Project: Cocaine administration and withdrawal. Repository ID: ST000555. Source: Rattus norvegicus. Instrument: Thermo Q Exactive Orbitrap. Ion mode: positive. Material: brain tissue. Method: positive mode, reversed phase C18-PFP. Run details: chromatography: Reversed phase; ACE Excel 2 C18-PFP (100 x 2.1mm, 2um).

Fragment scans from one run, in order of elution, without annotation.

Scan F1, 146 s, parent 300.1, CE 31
283.2 (100)

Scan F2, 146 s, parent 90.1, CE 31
72.0 (100), 62.0 (61), 61.1 (13), 90.1 (3), 58.1 (2)

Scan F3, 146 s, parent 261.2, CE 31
132.1 (100), 86.1 (29), 244.1 (25), 243.1 (7), 198.2 (4)

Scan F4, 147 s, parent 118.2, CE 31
72.1 (100)

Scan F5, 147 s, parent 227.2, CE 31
209.2 (100), 100.1 (6), 210.3 (2), 117.2 (2)

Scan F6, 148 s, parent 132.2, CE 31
86.1 (100)

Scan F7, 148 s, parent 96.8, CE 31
79.2 (100), 69.2 (72), 55.1 (30), 67.2 (3)

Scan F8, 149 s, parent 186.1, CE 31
167.1 (100), 169.1 (73), 110.1 (67), 168.2 (37), 157.2 (23), 140.1 (21), 139.1 (17), 123.2 (17), 170.1 (15), 126.2 (13), 151.2 (9), 154.0 (8), 149.2 (8), 111.2 (7), 85.2 (7), 141.1 (7), 143.0 (7), 125.2 (7), 158.1 (7), 155.0 (6), 153.1 (5), 97.2 (5)

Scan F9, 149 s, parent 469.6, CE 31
448.9 (100), 457.5 (23), 189.1 (12), 402.4 (7), 458.3 (6), 416.4 (5), 446.3 (5), 317.2 (5), 161.2 (4), 398.6 (4), 408.6 (3), 442.6 (3), 286.1 (3), 451.6 (3), 443.2 (3), 407.4 (2), 400.8 (2), 344.9 (2), 428.4 (2), 304.1 (2)

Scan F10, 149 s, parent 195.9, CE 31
163.9 (100), 178.1 (9), 177.1 (5), 151.0 (3), 169.2 (3), 179.1 (2), 154.2 (2), 168.2 (2), 167.1 (2), 181.6 (2)

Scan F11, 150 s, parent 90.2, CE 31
72.2 (100), 62.1 (68), 61.4 (19), 60.5 (7), 58.3 (3), 90.1 (3)

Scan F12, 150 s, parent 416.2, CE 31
399.0 (100), 343.1 (4), 340.0 (2)
